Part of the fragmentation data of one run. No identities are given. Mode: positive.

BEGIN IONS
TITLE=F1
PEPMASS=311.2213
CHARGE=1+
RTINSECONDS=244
107.086 196
109.101 439
119.086 205
121.101 177
125.096 289
133.101 249
135.117 129
137.096 173
139.112 472
145.101 134
149.096 152
151.112 447
155.107 333
159.117 134
161.096 149
163.112 304
177.127 244
179.107 147
195.138 136
257.190 126
275.200 471
293.210 999
END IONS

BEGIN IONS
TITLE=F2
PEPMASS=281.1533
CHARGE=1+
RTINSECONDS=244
105.070 36
107.049 547
117.070 233
121.065 50
123.044 192
129.070 43
131.086 61
133.065 661
145.065 74
147.080 206
163.075 52
171.117 73
173.096 44
187.112 149
197.060 151
199.075 179
211.075 999
213.091 221
225.091 289
239.106 198
263.143 67
281.153 440
END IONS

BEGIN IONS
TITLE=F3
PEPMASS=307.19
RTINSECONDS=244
107.086 169
109.065 167
111.081 119
119.086 160
121.065 123
123.081 160
135.081 174
137.096 182
145.101 132
149.096 124
159.081 140
161.096 130
163.075 130
163.111 207
165.091 124
191.106 180
193.122 492
243.173 124
261.184 132
271.168 287
289.179 521
307.187 999
END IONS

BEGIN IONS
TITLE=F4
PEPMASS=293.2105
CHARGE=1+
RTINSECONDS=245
107.086 187
109.101 137
111.081 138
119.086 129
121.101 137
123.081 121
125.096 183
133.101 170
137.096 128
145.101 126
147.117 154
149.096 264
151.112 516
153.091 869
159.117 139
163.112 295
165.127 162
177.127 195
223.133 207
257.190 109
275.200 637
293.210 999
END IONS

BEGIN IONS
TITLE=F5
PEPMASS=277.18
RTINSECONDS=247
105.070 33
107.086 94
109.101 48
119.086 49
121.101 110
133.101 46
135.117 158
137.096 29
145.065 33
145.101 27
147.117 54
149.132 88
151.112 23
159.116 27
161.132 33
163.112 25
163.148 30
177.091 57
177.127 23
185.132 26
259.206 36
277.177 999
END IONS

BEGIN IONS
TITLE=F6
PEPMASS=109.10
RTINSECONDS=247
107.086 47
109.101 999
END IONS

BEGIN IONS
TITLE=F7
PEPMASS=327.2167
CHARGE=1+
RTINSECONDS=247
107.086 496
109.102 376
111.081 255
119.086 354
121.101 346
123.081 322
125.096 807
133.101 277
135.117 230
137.096 259
147.117 270
149.096 242
151.111 222
153.091 280
155.106 308
163.112 327
165.091 274
189.112 333
193.122 611
263.200 497
273.184 363
291.195 999
END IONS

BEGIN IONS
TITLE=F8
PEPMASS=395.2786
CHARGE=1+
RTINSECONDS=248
107.086 249
109.101 171
121.101 153
123.080 171
125.096 999
127.112 413
133.101 170
135.080 138
145.101 129
147.117 153
149.096 167
151.112 154
155.106 287
163.111 142
165.127 251
173.132 141
189.127 253
191.143 165
193.158 125
207.138 145
209.154 218
221.153 189
END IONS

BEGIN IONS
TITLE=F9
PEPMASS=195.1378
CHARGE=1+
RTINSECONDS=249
105.070 160
107.086 568
109.065 119
109.101 136
111.081 98
117.070 263
119.085 105
121.065 141
121.101 351
123.117 96
131.085 283
133.101 669
135.081 239
135.117 777
149.132 728
151.112 169
159.117 548
177.054 108
177.090 267
177.127 450
177.164 198
195.138 999
END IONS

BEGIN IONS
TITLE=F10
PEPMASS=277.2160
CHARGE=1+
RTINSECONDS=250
105.070 147
107.086 375
109.102 209
119.086 161
121.101 389
131.085 72
133.101 199
135.117 511
137.096 127
145.101 100
147.117 173
149.132 311
151.112 96
159.117 117
161.133 119
163.148 104
171.116 89
175.148 73
177.091 155
177.127 134
259.206 181
277.216 999
END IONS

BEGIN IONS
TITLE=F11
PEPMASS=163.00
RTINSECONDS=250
105.034 110
116.966 275
139.982 999
END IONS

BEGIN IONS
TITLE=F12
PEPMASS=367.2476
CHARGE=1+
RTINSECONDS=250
105.070 167
107.049 234
107.086 288
109.102 157
119.086 218
121.101 123
125.096 213
131.085 142
133.101 251
137.096 182
145.101 115
147.117 219
149.096 433
151.112 115
159.117 131
163.112 220
173.132 139
175.111 141
177.127 168
191.143 161
257.190 138
275.200 999
END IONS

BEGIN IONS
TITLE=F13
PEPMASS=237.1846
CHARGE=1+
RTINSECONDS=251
105.070 123
107.086 173
109.065 246
109.101 162
119.086 57
121.101 96
123.081 55
123.117 139
125.096 122
127.075 50
127.112 758
133.101 433
139.112 73
143.107 124
145.101 230
147.117 61
151.112 999
155.107 233
159.117 71
201.164 65
219.174 52
237.185 73
END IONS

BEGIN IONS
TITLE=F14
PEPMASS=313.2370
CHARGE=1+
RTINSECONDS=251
107.049 224
107.086 419
109.101 982
119.086 326
121.101 385
125.096 451
133.101 318
135.117 397
137.096 269
139.112 284
141.127 836
147.117 248
151.112 333
155.107 395
163.112 326
169.122 262
170.109 603
173.117 568
215.070 359
277.216 999
295.133 285
295.227 628
END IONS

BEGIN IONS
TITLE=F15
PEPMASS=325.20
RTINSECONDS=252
107.086 416
109.065 329
109.102 414
119.086 371
123.081 313
125.096 438
131.085 260
135.081 359
137.096 994
145.101 281
149.096 265
153.091 268
163.111 326
167.107 266
191.106 498
205.122 422
209.117 301
261.185 435
279.195 294
289.180 999
307.190 446
325.198 519
END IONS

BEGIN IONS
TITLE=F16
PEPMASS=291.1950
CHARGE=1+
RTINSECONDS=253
105.070 292
107.049 273
107.086 423
109.065 213
117.070 251
119.086 682
125.096 434
131.086 478
133.101 264
135.080 334
143.086 227
145.101 544
147.080 785
157.101 238
159.117 256
161.096 297
163.111 243
177.127 254
193.122 357
245.190 249
273.185 999
291.195 866
END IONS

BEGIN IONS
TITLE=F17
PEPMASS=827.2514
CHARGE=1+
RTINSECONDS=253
395.073 626
410.097 429
425.120 999
END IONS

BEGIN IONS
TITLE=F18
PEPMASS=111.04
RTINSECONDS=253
102.997 999
END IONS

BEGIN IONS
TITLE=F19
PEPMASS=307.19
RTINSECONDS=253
105.001 159
107.086 215
109.102 140
119.085 140
121.065 131
123.081 130
125.096 147
133.101 108
135.080 151
137.096 159
159.080 127
163.075 407
163.112 160
171.102 105
173.096 125
191.107 311
205.122 999
243.175 166
261.185 214
271.170 185
289.179 901
307.188 851
END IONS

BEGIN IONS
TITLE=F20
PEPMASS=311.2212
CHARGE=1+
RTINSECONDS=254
105.070 177
107.086 360
109.101 248
111.081 147
119.086 177
121.101 208
125.096 442
133.101 269
135.080 146
135.117 177
141.091 160
145.101 139
147.117 141
149.096 297
159.117 161
163.112 208
167.107 147
177.127 248
247.205 153
257.190 213
275.200 999
293.210 640
END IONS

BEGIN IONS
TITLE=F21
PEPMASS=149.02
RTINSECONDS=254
105.034 999
107.086 36
121.028 73
121.101 35
131.049 28
149.023 584
END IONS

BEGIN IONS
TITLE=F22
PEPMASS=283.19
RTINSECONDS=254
107.049 870
107.086 774
109.102 345
119.086 157
121.101 287
123.081 217
125.096 999
127.112 166
133.102 97
139.075 175
139.112 255
143.106 169
149.096 163
149.133 95
151.112 167
163.112 174
209.117 186
233.040 136
237.185 99
241.053 200
247.169 207
265.181 288
END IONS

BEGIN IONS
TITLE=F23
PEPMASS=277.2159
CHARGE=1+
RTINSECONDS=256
105.070 137
107.086 380
109.101 193
119.086 187
121.101 317
133.101 197
135.117 380
137.060 84
137.096 113
145.101 114
147.117 175
149.132 310
151.112 108
159.117 108
161.132 123
163.112 110
163.148 98
175.148 83
177.127 147
235.169 132
259.205 206
277.216 999
END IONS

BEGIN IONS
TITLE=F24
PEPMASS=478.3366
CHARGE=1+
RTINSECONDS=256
102.055 49
104.071 28
149.059 24
188.091 24
206.103 100
224.112 74
262.253 54
280.263 298
298.274 340
316.284 999
340.284 46
358.296 71
460.326 23
478.337 45
END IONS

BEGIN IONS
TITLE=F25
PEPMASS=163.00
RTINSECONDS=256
105.034 131
116.966 290
139.982 999
END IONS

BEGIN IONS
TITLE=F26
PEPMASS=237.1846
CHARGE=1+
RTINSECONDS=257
105.070 161
107.086 180
109.065 223
109.102 170
119.086 77
121.101 121
123.080 78
123.117 157
125.096 130
127.112 746
133.101 391
139.112 81
143.107 129
145.101 190
147.117 63
151.112 999
155.106 191
159.117 99
179.107 84
201.163 110
219.174 64
237.185 108
END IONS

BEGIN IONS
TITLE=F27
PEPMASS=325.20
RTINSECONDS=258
107.086 305
109.101 380
111.081 248
119.086 211
123.080 449
125.096 352
135.080 232
137.096 864
151.075 234
151.111 254
153.091 242
163.075 251
163.112 222
165.091 251
191.107 572
205.122 379
209.117 539
261.184 410
271.169 248
289.180 999
307.191 504
325.198 319
END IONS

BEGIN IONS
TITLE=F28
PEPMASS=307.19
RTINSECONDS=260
105.070 130
107.049 140
107.086 205
109.101 158
111.081 114
119.086 136
123.080 125
125.096 248
135.080 279
153.091 128
159.080 350
163.075 212
177.091 136
191.106 897
205.122 167
207.101 171
233.153 149
243.174 181
261.185 248
271.169 292
289.179 999
307.188 538
END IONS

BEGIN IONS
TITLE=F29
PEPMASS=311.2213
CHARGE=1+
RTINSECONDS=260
105.070 151
107.086 419
109.101 301
119.086 199
121.101 225
123.080 152
125.096 388
127.112 409
133.101 226
135.117 168
147.117 209
149.096 371
155.106 271
163.112 185
165.127 206
209.117 196
219.054 299
257.190 154
270.138 158
275.200 999
293.210 633
311.218 410
END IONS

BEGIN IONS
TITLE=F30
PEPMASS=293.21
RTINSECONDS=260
105.070 225
107.086 449
109.101 206
119.086 297
121.101 224
123.080 203
125.096 299
131.086 216
133.101 309
137.096 454
145.101 284
147.117 233
149.096 607
151.112 518
159.117 243
163.112 565
177.127 215
191.143 291
223.133 487
257.190 235
275.200 999
293.210 831
END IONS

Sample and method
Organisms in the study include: Homo sapiens, Felis catus
MS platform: qExactive
Extract: 70% methanol swab extract
Method: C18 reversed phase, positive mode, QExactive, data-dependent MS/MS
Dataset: Fermentation Festival Samples GNPS
